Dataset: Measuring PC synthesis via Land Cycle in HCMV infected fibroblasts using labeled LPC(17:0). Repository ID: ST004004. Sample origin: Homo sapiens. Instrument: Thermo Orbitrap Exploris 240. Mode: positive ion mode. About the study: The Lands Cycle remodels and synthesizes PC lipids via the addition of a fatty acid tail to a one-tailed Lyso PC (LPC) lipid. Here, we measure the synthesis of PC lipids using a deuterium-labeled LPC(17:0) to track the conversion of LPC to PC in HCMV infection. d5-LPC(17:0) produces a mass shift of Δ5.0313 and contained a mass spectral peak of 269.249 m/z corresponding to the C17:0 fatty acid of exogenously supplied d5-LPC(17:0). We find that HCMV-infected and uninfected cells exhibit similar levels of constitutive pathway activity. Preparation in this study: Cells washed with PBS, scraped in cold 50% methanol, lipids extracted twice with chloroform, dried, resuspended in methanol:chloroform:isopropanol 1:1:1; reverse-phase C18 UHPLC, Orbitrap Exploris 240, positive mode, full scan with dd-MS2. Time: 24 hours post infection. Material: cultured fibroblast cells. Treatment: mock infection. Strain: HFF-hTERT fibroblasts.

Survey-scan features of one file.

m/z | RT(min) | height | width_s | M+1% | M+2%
843.2439 | 9.55 | 6.4e4 | 3 | - | -
840.6831 | 9.55 | 5.1e4 | 7 | - | -
768.7069 | 9.56 | 3.3e5 | 6 | 55 | 19
509.4564 | 9.56 | 2.5e5 | 7 | 39 | -
719.5583 | 9.56 | 9.8e4 | 5 | 33 | -
725.6392 | 9.56 | 6.0e4 | 4 | - | -
846.6942 | 9.56 | 5.2e4 | 14 | 58 | -
537.4877 | 9.58 | 1.7e5 | 5 | 30 | -
780.7069 | 9.58 | 1.0e5 | 10 | - | -
724.5268 | 9.59 | 5.8e4 | 11 | - | -
904.7586 | 9.59 | 4.9e4 | 23 | - | -
873.7126 | 9.60 | 1.3e5 | 21 | - | -
740.7122 | 9.60 | 7.4e4 | 4 | - | -
856.7178 | 9.60 | 5.5e4 | 14 | - | -
830.6993 | 9.63 | 8.8e4 | 19 | 51 | -
854.6991 | 9.63 | 8.7e4 | 26 | 62 | -
699.5953 | 9.63 | 7.5e4 | 7 | - | -
881.7178 | 9.63 | 5.4e4 | 19 | - | -
872.7094 | 9.65 | 2.4e5 | 20 | - | -
610.4100 | 9.65 | 6.7e4 | 126 | - | -
800.7148 | 9.65 | 5.0e4 | 4 | - | -
930.7743 | 9.69 | 5.9e4 | 19 | 64 | -
660.6651 | 9.73 | 2.4e5 | 5 | 40 | -
678.6755 | 9.73 | 2.3e5 | 4 | 40 | -
898.7248 | 9.73 | 1.6e5 | 18 | - | -
700.6572 | 9.73 | 1.2e5 | 4 | 48 | -
880.7148 | 9.73 | 7.7e4 | 21 | - | -
779.7958 | 9.73 | 5.6e4 | 3 | 47 | -
920.3098 | 9.76 | 2.7e5 | 4 | 72 | 63
636.6651 | 9.76 | 7.2e4 | 3 | - | -
878.7548 | 9.77 | 5.8e4 | 4 | 168 | -
722.5118 | 9.77 | 5.8e4 | 4 | - | -
740.6758 | 9.81 | 5.6e5 | 5 | 43 | 11
509.4563 | 9.81 | 4.9e5 | 5 | 32 | -
719.5581 | 9.81 | 2.0e5 | 5 | 48 | -
725.6391 | 9.81 | 1.6e5 | 3 | - | -
780.7069 | 9.81 | 1.5e5 | 4 | 56 | -
899.7280 | 9.81 | 9.3e4 | 21 | - | -
628.6026 | 9.81 | 8.5e4 | 5 | 65 | -
922.7251 | 9.81 | 7.2e4 | 21 | - | -
681.6022 | 9.81 | 7.0e4 | 4 | - | -
914.7794 | 9.81 | 4.9e4 | 19 | - | -
537.4877 | 9.82 | 3.0e5 | 5 | 35 | -
635.5969 | 9.82 | 2.5e5 | 4 | 37 | -
675.5892 | 9.82 | 2.3e5 | 4 | 39 | -
670.6339 | 9.82 | 1.3e5 | 4 | - | -
771.5715 | 9.82 | 7.7e4 | 6 | - | -
441.2978 | 9.82 | 7.1e4 | 71 | - | -
754.7274 | 9.84 | 1.7e5 | 4 | 45 | -
724.7174 | 9.86 | 8.0e4 | 3 | 47 | -
696.6495 | 9.86 | 5.0e4 | 7 | - | -
680.6911 | 9.88 | 8.5e4 | 3 | - | -
613.1811 | 9.88 | 5.2e4 | 16 | - | -
685.4143 | 9.89 | 7.3e4 | 4 | - | -
760.6438 | 9.91 | 6.3e4 | 7 | - | -
399.3662 | 9.91 | 5.4e4 | 17 | - | -
748.5270 | 9.95 | 1.8e5 | 5 | 37 | -
724.6446 | 9.95 | 8.0e4 | 10 | 46 | -
808.7382 | 9.95 | 5.2e4 | 8 | 64 | -
1026.7493 | 9.96 | 8.7e4 | 5 | 68 | -
915.7646 | 9.99 | 7.0e4 | 4 | 124 | -
724.5272 | 10.00 | 4.2e5 | 5 | 40 | 10
1002.7486 | 10.00 | 2.1e5 | 5 | 60 | -
774.5427 | 10.02 | 9.3e4 | 5 | - | -
1024.7306 | 10.02 | 8.8e4 | 5 | 75 | -
980.7668 | 10.02 | 5.6e4 | 5 | 61 | -
1052.7649 | 10.02 | 5.0e4 | 3 | - | -
679.6021 | 10.04 | 5.6e4 | 4 | - | -
750.5425 | 10.07 | 2.3e5 | 7 | 56 | -
1028.7643 | 10.07 | 1.2e5 | 6 | 64 | -
1050.7463 | 10.07 | 7.2e4 | 4 | 67 | -
1443.0050 | 10.07 | 5.9e4 | 14 | 68 | -
1006.7824 | 10.07 | 5.2e4 | 6 | 81 | -
995.3297 | 10.08 | 1.1e5 | 4 | 61 | -
994.3290 | 10.08 | 9.7e4 | 4 | - | -
766.7060 | 10.08 | 6.3e4 | 6 | 52 | -
731.6155 | 10.10 | 3.9e5 | 5 | 45 | 12
796.7381 | 10.11 | 1.7e5 | 6 | 52 | 17
383.3308 | 10.11 | 9.5e4 | 5 | - | -
1128.3148 | 10.13 | 5.5e5 | 4 | 112 | 92
632.5377 | 10.13 | 6.8e4 | 3 | - | -
604.6025 | 10.13 | 6.1e4 | 4 | - | -
630.6181 | 10.18 | 3.4e5 | 5 | 50 | 11
953.7730 | 10.21 | 9.6e4 | 4 | 65 | -
1423.9613 | 10.21 | 6.5e4 | 9 | 86 | 43
1419.0064 | 10.22 | 1.2e5 | 10 | 84 | 41
900.7408 | 10.22 | 6.7e4 | 18 | 54 | -
808.7383 | 10.26 | 6.8e4 | 7 | 54 | -
537.4877 | 10.28 | 1.6e5 | 6 | 32 | -
663.6282 | 10.28 | 7.1e4 | 5 | 56 | -
912.7639 | 10.28 | 6.5e4 | 23 | - | -
782.7586 | 10.28 | 6.1e4 | 5 | 52 | -
796.7381 | 10.29 | 2.9e5 | 7 | 54 | 15
768.7067 | 10.29 | 2.1e5 | 7 | 66 | -
702.5430 | 10.29 | 1.7e5 | 6 | 39 | -
747.5892 | 10.29 | 1.0e5 | 5 | 51 | -
698.6647 | 10.29 | 8.8e4 | 5 | - | -
980.7643 | 10.29 | 7.6e4 | 5 | 64 | -
703.6208 | 10.29 | 7.5e4 | 3 | - | -
565.5188 | 10.29 | 6.5e4 | 4 | - | -
1449.9776 | 10.30 | 8.5e4 | 12 | 92 | -
752.7484 | 10.30 | 6.3e4 | 4 | 61 | -
888.7638 | 10.32 | 4.9e4 | 33 | 61 | -
1445.0218 | 10.33 | 1.4e5 | 9 | 94 | -
1427.9946 | 10.33 | 5.9e4 | 15 | 77 | -
748.5269 | 10.34 | 7.0e4 | 5 | 39 | -
1054.7804 | 10.34 | 7.0e4 | 6 | 75 | -
776.5582 | 10.34 | 7.0e4 | 4 | 38 | -
728.5584 | 10.37 | 6.1e4 | 6 | - | -
752.5580 | 10.40 | 1.5e5 | 8 | 50 | -
1052.7621 | 10.40 | 6.1e4 | 6 | - | -
1069.3489 | 10.40 | 5.7e4 | 3 | - | -
1068.3485 | 10.40 | 5.3e4 | 3 | - | -
989.7829 | 10.40 | 5.0e4 | 4 | 144 | -
1030.7801 | 10.41 | 1.5e5 | 5 | 59 | -
724.5270 | 10.41 | 1.3e5 | 6 | 53 | -
1202.3338 | 10.43 | 5.8e5 | 3 | - | -
1471.0370 | 10.44 | 1.1e5 | 7 | 82 | -
738.6602 | 10.44 | 8.0e4 | 7 | 44 | -
1475.9922 | 10.45 | 7.4e4 | 13 | 66 | -
822.7538 | 10.45 | 5.6e4 | 7 | 60 | -
655.5658 | 10.47 | 1.2e5 | 6 | 56 | -
750.5425 | 10.47 | 1.1e5 | 5 | 43 | -
1056.7954 | 10.47 | 6.4e4 | 5 | 62 | -
812.6544 | 10.48 | 1.4e5 | 4 | 55 | 23
896.7475 | 10.48 | 9.1e4 | 4 | 78 | -
795.6275 | 10.48 | 5.1e4 | 4 | - | -
507.5135 | 10.54 | 5.9e4 | 6 | - | -
681.5812 | 10.55 | 1.4e5 | 5 | 47 | -
764.6756 | 10.55 | 8.3e4 | 9 | 55 | -
529.4954 | 10.55 | 5.3e4 | 5 | - | -
1447.0370 | 10.56 | 1.7e5 | 10 | 87 | 47
1451.9925 | 10.56 | 1.2e5 | 12 | 71 | 41
1430.0106 | 10.56 | 6.2e4 | 7 | 70 | -
1473.9749 | 10.58 | 5.7e4 | 8 | 78 | -
632.6336 | 10.59 | 1.1e5 | 5 | 42 | -
744.6625 | 10.59 | 1.1e5 | 4 | 46 | -
838.7848 | 10.61 | 3.7e5 | 5 | 56 | -
660.5690 | 10.61 | 2.5e5 | 4 | 36 | 27
759.6465 | 10.61 | 1.3e5 | 6 | 58 | -
533.5292 | 10.61 | 1.1e5 | 4 | 40 | -
665.5244 | 10.61 | 1.0e5 | 4 | 50 | -
550.5558 | 10.61 | 9.6e4 | 5 | 41 | -
914.7796 | 10.61 | 6.9e4 | 8 | - | -
555.5109 | 10.61 | 6.8e4 | 4 | - | -
1026.7920 | 10.61 | 6.4e4 | 3 | 138 | -
848.7690 | 10.62 | 6.0e4 | 9 | 57 | -
1473.0526 | 10.66 | 1.2e5 | 9 | 90 | -
752.6757 | 10.66 | 8.7e4 | 9 | - | -
1478.0090 | 10.66 | 8.4e4 | 8 | 84 | -
209.1172 | 10.67 | 4.6e5 | 25 | - | -
836.7690 | 10.67 | 5.3e4 | 15 | - | -
702.5435 | 10.69 | 4.9e4 | 5 | 43 | -
1276.3533 | 10.71 | 4.7e5 | 3 | 117 | -
209.1172 | 10.73 | 4.2e5 | 9 | - | -
796.7381 | 10.73 | 1.1e5 | 7 | 52 | -
838.7846 | 10.74 | 5.9e5 | 6 | 55 | 14
759.6465 | 10.74 | 2.6e5 | 6 | 57 | 13
824.7694 | 10.77 | 2.2e5 | 6 | 40 | 15
740.6759 | 10.78 | 2.3e5 | 6 | 56 | 12
745.6313 | 10.78 | 5.2e4 | 4 | - | -
1063.8019 | 10.80 | 7.3e4 | 4 | 124 | -
752.5580 | 10.81 | 6.5e4 | 6 | 50 | -
646.4733 | 10.81 | 4.9e4 | 55 | - | -
787.6031 | 10.82 | 1.7e5 | 3 | - | -
812.6158 | 10.82 | 1.0e5 | 7 | - | -
814.6314 | 10.82 | 5.6e4 | 11 | - | -
916.7951 | 10.82 | 5.3e4 | 10 | - | -
429.2401 | 10.84 | 5.7e4 | 40 | - | -
778.6910 | 10.85 | 6.0e4 | 10 | 55 | -
209.1172 | 10.88 | 4.5e5 | 12 | - | -
897.6928 | 10.88 | 7.2e4 | 5 | 58 | -
892.7374 | 10.89 | 3.2e5 | 5 | 58 | -
766.6911 | 10.89 | 1.9e5 | 7 | 60 | -
976.8319 | 10.89 | 1.8e5 | 5 | 54 | -
771.6464 | 10.91 | 5.5e4 | 7 | 53 | -
850.7847 | 10.92 | 1.6e5 | 7 | 65 | 21
1475.0680 | 10.92 | 7.6e4 | 12 | 86 | 52
1480.0213 | 10.93 | 5.5e4 | 25 | 76 | 45
1100.8112 | 10.98 | 5.8e4 | 3 | 93 | -
1350.3725 | 10.99 | 3.7e5 | 4 | 123 | -
793.7102 | 11.02 | 9.8e4 | 10 | - | -
866.7221 | 11.02 | 5.1e4 | 7 | 70 | -
876.8003 | 11.03 | 1.4e5 | 11 | 64 | -
892.7948 | 11.03 | 6.5e4 | 8 | - | -
535.5447 | 11.06 | 6.7e4 | 6 | - | -
842.7220 | 11.06 | 6.0e4 | 13 | - | -
792.7068 | 11.07 | 2.1e5 | 10 | - | -
797.6621 | 11.07 | 5.7e4 | 9 | - | -
209.1172 | 11.10 | 4.6e5 | 10 | - | -
864.8004 | 11.11 | 1.0e5 | 8 | 70 | -
578.5869 | 11.11 | 7.5e4 | 4 | - | -
561.5603 | 11.11 | 7.4e4 | 5 | - | -
786.6001 | 11.13 | 3.9e5 | 3 | 49 | -
732.5537 | 11.13 | 2.4e5 | 3 | 34 | -
734.5694 | 11.13 | 1.8e5 | 3 | 41 | -
782.5675 | 11.13 | 1.3e5 | 5 | - | -
758.5688 | 11.13 | 1.3e5 | 4 | - | -
810.6000 | 11.13 | 1.2e5 | 4 | - | -
784.5845 | 11.13 | 5.9e4 | 6 | - | -
780.7067 | 11.15 | 1.7e5 | 9 | 52 | -
1138.3202 | 11.15 | 7.2e4 | 3 | 92 | -
964.8316 | 11.17 | 2.5e5 | 5 | 70 | -
921.7642 | 11.17 | 7.5e4 | 7 | - | -
950.8162 | 11.17 | 7.0e4 | 7 | 60 | -
899.7085 | 11.18 | 5.8e5 | 6 | 66 | 22
915.6826 | 11.18 | 1.5e5 | 7 | 58 | -
936.8001 | 11.18 | 1.4e5 | 5 | 52 | 21
782.7224 | 11.21 | 5.7e5 | 8 | 47 | 14
866.8160 | 11.21 | 3.0e5 | 6 | 52 | 16
787.6779 | 11.21 | 1.4e5 | 5 | 42 | -
819.7258 | 11.21 | 7.8e4 | 17 | - | -
824.7693 | 11.21 | 7.3e4 | 7 | 48 | -
922.7639 | 11.22 | 1.7e5 | 5 | 55 | -
513.8425 | 11.22 | 8.9e4 | 7 | - | -
936.7790 | 11.22 | 6.9e4 | 4 | - | -
768.7066 | 11.24 | 5.7e5 | 5 | 46 | 15
852.8002 | 11.24 | 4.4e5 | 5 | 49 | 22
863.6898 | 11.24 | 4.3e5 | 5 | 60 | 18
885.6717 | 11.24 | 4.1e5 | 5 | 74 | 21
950.7950 | 11.24 | 2.6e5 | 5 | 72 | 26
907.7268 | 11.24 | 1.6e5 | 4 | 59 | -
806.7224 | 11.24 | 1.5e5 | 11 | 62 | -
773.6620 | 11.24 | 1.5e5 | 5 | 41 | -
901.6454 | 11.24 | 7.0e4 | 4 | 59 | -
818.7223 | 11.25 | 1.4e5 | 16 | - | -
903.8192 | 11.25 | 7.5e4 | 17 | - | -
1425.3914 | 11.26 | 4.4e5 | 4 | 96 | 89
1424.3911 | 11.26 | 2.9e5 | 4 | - | -
720.6648 | 11.28 | 9.9e4 | 7 | 52 | -
641.5264 | 11.28 | 8.4e4 | 6 | 59 | -
942.7535 | 11.28 | 5.4e4 | 6 | - | -
636.5712 | 11.28 | 5.3e4 | 3 | - | -
369.3515 | 11.29 | 1.6e5 | 6 | - | -
617.5264 | 11.30 | 8.5e4 | 5 | 64 | -
865.8037 | 11.32 | 9.3e4 | 7 | - | -
815.6513 | 11.33 | 6.0e4 | 7 | - | -
209.1172 | 11.35 | 4.4e5 | 8 | - | -
799.6776 | 11.35 | 2.3e5 | 7 | 56 | 18
836.7689 | 11.35 | 8.4e4 | 6 | 65 | -
1175.3298 | 11.35 | 6.5e4 | 3 | 117 | 74
878.8159 | 11.36 | 5.5e5 | 7 | 64 | 22
868.7376 | 11.36 | 2.5e5 | 5 | 66 | -
864.8003 | 11.36 | 1.0e5 | 7 | - | -
873.6933 | 11.36 | 7.4e4 | 4 | 62 | -
490.3890 | 11.37 | 5.9e4 | 26 | - | -
875.7086 | 11.39 | 3.4e5 | 10 | 59 | 17
912.8000 | 11.39 | 1.0e5 | 4 | 55 | -
891.6824 | 11.39 | 8.9e4 | 7 | 65 | -
918.7530 | 11.39 | 6.6e4 | 11 | 53 | -
429.0887 | 11.39 | 5.0e4 | 33 | - | -
941.8357 | 11.40 | 8.7e4 | 10 | - | -
844.7375 | 11.43 | 1.9e5 | 12 | 57 | -
833.7414 | 11.43 | 6.8e4 | 12 | - | -
355.0698 | 11.43 | 6.2e4 | 37 | - | -
442.2951 | 11.43 | 6.1e4 | 58 | - | -
613.1811 | 11.44 | 5.0e4 | 30 | - | -
825.6931 | 11.46 | 3.0e5 | 8 | 54 | 14
866.8157 | 11.46 | 2.5e5 | 4 | 65 | 24
902.8164 | 11.46 | 2.4e5 | 3 | 65 | -
890.8160 | 11.46 | 1.8e5 | 8 | 61 | -
964.8316 | 11.46 | 1.1e5 | 7 | - | -
900.7999 | 11.46 | 1.1e5 | 5 | - | -
787.6774 | 11.46 | 9.7e4 | 6 | - | -
910.7845 | 11.46 | 6.0e4 | 12 | - | -
841.6667 | 11.46 | 5.7e4 | 7 | 73 | -
978.8470 | 11.47 | 6.0e5 | 7 | - | -
917.6980 | 11.47 | 5.7e5 | 5 | 58 | 20
923.7796 | 11.47 | 3.6e5 | 5 | 74 | 22
968.7688 | 11.47 | 3.2e5 | 4 | 63 | -
952.8315 | 11.47 | 2.8e5 | 6 | 75 | -
1052.8628 | 11.47 | 1.5e5 | 4 | 54 | -
900.7114 | 11.47 | 1.3e5 | 8 | - | -
862.7842 | 11.47 | 1.1e5 | 8 | 42 | -
969.7116 | 11.47 | 7.7e4 | 5 | - | -
911.7882 | 11.47 | 7.3e4 | 4 | - | -
858.7530 | 11.47 | 6.3e4 | 16 | 81 | -
665.5692 | 11.47 | 5.1e4 | 20 | - | -
599.5031 | 11.47 | 5.0e4 | 7 | - | -
832.7379 | 11.48 | 1.0e5 | 15 | - | -
770.6782 | 11.50 | 7.5e4 | 8 | - | -
1212.8390 | 11.50 | 6.6e4 | 3 | 96 | -
642.3422 | 11.50 | 6.3e4 | 76 | - | -
758.6801 | 11.51 | 2.9e5 | 4 | 66 | -
709.5314 | 11.51 | 2.8e5 | 4 | 57 | -
730.6490 | 11.51 | 1.8e5 | 4 | 56 | -
924.8359 | 11.51 | 1.6e5 | 7 | 58 | -
306.2766 | 11.51 | 1.1e5 | 167 | - | -
715.6129 | 11.51 | 8.1e4 | 3 | - | -
1025.9577 | 11.51 | 6.3e4 | 7 | - | -
504.3126 | 11.51 | 5.6e4 | 18 | - | -
744.6650 | 11.51 | 5.6e4 | 3 | - | -
1498.4094 | 11.52 | 2.1e5 | 4 | 138 | -
850.7844 | 11.52 | 6.1e4 | 8 | 62 | -
994.7843 | 11.54 | 1.5e5 | 6 | 82 | -
1504.4060 | 11.54 | 6.3e4 | 4 | - | -
1028.8622 | 11.54 | 6.0e4 | 12 | 59 | -
851.7086 | 11.55 | 2.2e5 | 12 | 67 | -
916.8303 | 11.55 | 1.4e5 | 18 | 76 | -
944.7691 | 11.55 | 1.2e5 | 6 | 73 | -
1078.8790 | 11.55 | 7.8e4 | 5 | - | -
225.1961 | 11.55 | 6.6e4 | 77 | - | -
563.5758 | 11.55 | 6.4e4 | 6 | - | -
930.8470 | 11.56 | 5.1e5 | 11 | 70 | 28
892.8315 | 11.56 | 2.9e5 | 8 | 56 | 27
813.6942 | 11.56 | 1.1e5 | 8 | 70 | -
888.8005 | 11.56 | 7.6e4 | 20 | 56 | -
631.5420 | 11.56 | 7.0e4 | 6 | - | -
867.6823 | 11.56 | 5.5e4 | 12 | 69 | -
379.1307 | 11.56 | 5.2e4 | 8 | - | -
429.2400 | 11.56 | 5.2e4 | 12 | - | -
808.7379 | 11.58 | 4.7e5 | 8 | 54 | -
920.7686 | 11.58 | 4.4e5 | 8 | 68 | 24
1004.8627 | 11.58 | 2.4e5 | 8 | 65 | -
925.7238 | 11.58 | 1.2e5 | 8 | 73 | -
882.7532 | 11.58 | 7.0e4 | 7 | 64 | -
722.6804 | 11.59 | 5.9e5 | 5 | 54 | 19
659.5160 | 11.59 | 1.4e5 | 4 | 52 | -
708.6647 | 11.59 | 1.0e5 | 5 | 57 | -
724.5269 | 11.59 | 7.3e4 | 7 | 49 | -
1132.8633 | 11.59 | 6.3e4 | 8 | 82 | -
970.7845 | 11.61 | 4.0e5 | 5 | 62 | 26
664.6024 | 11.61 | 2.6e5 | 9 | 59 | -
638.5868 | 11.61 | 2.2e5 | 5 | 65 | -
680.6335 | 11.61 | 7.4e4 | 4 | - | -
975.7398 | 11.61 | 7.0e4 | 5 | 80 | -
589.5918 | 11.61 | 5.5e4 | 7 | - | -
685.5315 | 11.61 | 4.9e4 | 7 | - | -
669.5577 | 11.62 | 2.6e5 | 8 | 56 | -
1054.8785 | 11.62 | 1.6e5 | 6 | 67 | -
569.3665 | 11.62 | 8.7e4 | 107 | - | -
502.2927 | 11.62 | 6.3e4 | 8 | - | -
748.6957 | 11.63 | 2.6e5 | 10 | - | -
812.7601 | 11.63 | 7.1e4 | 3 | - | -
551.3560 | 11.63 | 5.5e4 | 33 | - | -
839.7084 | 11.65 | 1.5e5 | 11 | 48 | -
894.8475 | 11.65 | 1.3e5 | 5 | 88 | -
750.5427 | 11.65 | 7.7e4 | 7 | - | -
1158.8786 | 11.65 | 5.8e4 | 3 | - | -
371.3155 | 11.65 | 5.7e4 | 43 | - | -
920.8539 | 11.65 | 5.2e4 | 7 | - | -
908.7687 | 11.66 | 1.4e5 | 8 | 89 | -
992.8628 | 11.66 | 9.8e4 | 9 | - | -
492.4258 | 11.66 | 6.9e4 | 28 | - | -
815.7095 | 11.66 | 6.2e4 | 5 | - | -
942.8475 | 11.67 | 6.1e5 | 7 | 78 | -
834.7534 | 11.67 | 4.8e5 | 9 | 50 | 17
801.6931 | 11.67 | 4.6e5 | 4 | 46 | -
914.8157 | 11.67 | 4.3e5 | 7 | 73 | -
893.6979 | 11.67 | 4.2e5 | 7 | 53 | 17
996.8000 | 11.67 | 2.5e5 | 5 | 66 | -
866.8155 | 11.67 | 2.3e5 | 5 | 57 | -
928.8312 | 11.67 | 1.8e5 | 6 | 59 | -
838.7843 | 11.67 | 1.5e5 | 5 | - | -
749.6993 | 11.67 | 1.5e5 | 8 | - | -
993.8659 | 11.67 | 1.0e5 | 5 | - | -
852.8000 | 11.67 | 5.6e4 | 6 | - | -
951.7399 | 11.67 | 5.1e4 | 12 | - | -
1080.8947 | 11.69 | 1.0e5 | 4 | 84 | -
435.3216 | 11.69 | 6.6e4 | 16 | - | -
698.6801 | 11.70 | 3.6e5 | 5 | 39 | -
614.5866 | 11.70 | 1.6e5 | 4 | - | -
702.6176 | 11.70 | 1.4e5 | 3 | - | -
900.8361 | 11.70 | 1.1e5 | 7 | - | -
1030.8792 | 11.70 | 1.0e5 | 11 | 89 | -
635.5159 | 11.70 | 8.6e4 | 4 | - | -
684.6646 | 11.70 | 7.1e4 | 4 | - | -
575.5032 | 11.70 | 5.6e4 | 6 | - | -
488.3006 | 11.70 | 5.2e4 | 50 | - | -
447.3469 | 11.70 | 4.9e4 | 14 | - | -
770.6797 | 11.72 | 4.7e5 | 4 | 51 | -
1316.1270 | 11.72 | 3.8e5 | 3 | 103 | -
1411.2025 | 11.72 | 3.6e5 | 4 | 112 | 65
796.6958 | 11.72 | 3.3e5 | 5 | 74 | -
946.7845 | 11.72 | 2.8e5 | 9 | 87 | -
728.6333 | 11.72 | 2.6e5 | 4 | 52 | -
884.7685 | 11.72 | 1.7e5 | 7 | 55 | -
964.7376 | 11.72 | 1.2e5 | 13 | - | -
1110.8537 | 11.72 | 1.1e5 | 3 | - | -
952.7437 | 11.72 | 6.6e4 | 4 | - | -
660.3528 | 11.72 | 6.4e4 | 28 | - | -
488.3370 | 11.72 | 5.4e4 | 14 | - | -
697.5910 | 11.73 | 3.8e5 | 4 | 56 | -
1416.1583 | 11.73 | 3.3e5 | 3 | 123 | 76
787.5604 | 11.73 | 1.5e5 | 4 | 66 | -
965.7407 | 11.73 | 1.2e5 | 8 | - | -
1104.8946 | 11.73 | 1.1e5 | 4 | - | -
770.6435 | 11.73 | 1.0e5 | 4 | 60 | -
688.1974 | 11.73 | 6.9e4 | 13 | - | -
720.4100 | 11.73 | 5.2e4 | 35 | - | -
341.1746 | 11.73 | 5.1e4 | 8 | - | -
934.7843 | 11.74 | 1.2e5 | 7 | - | -
777.5313 | 11.74 | 1.0e5 | 3 | - | -
1109.8498 | 11.74 | 9.7e4 | 4 | - | -
971.7277 | 11.74 | 8.1e4 | 7 | - | -
243.2107 | 11.74 | 6.4e4 | 3 | - | -
1049.8351 | 11.74 | 5.8e4 | 7 | - | -
484.2752 | 11.74 | 5.1e4 | 72 | - | -
599.5031 | 11.76 | 8.1e4 | 11 | - | -
919.7135 | 11.77 | 4.7e5 | 7 | 74 | 27
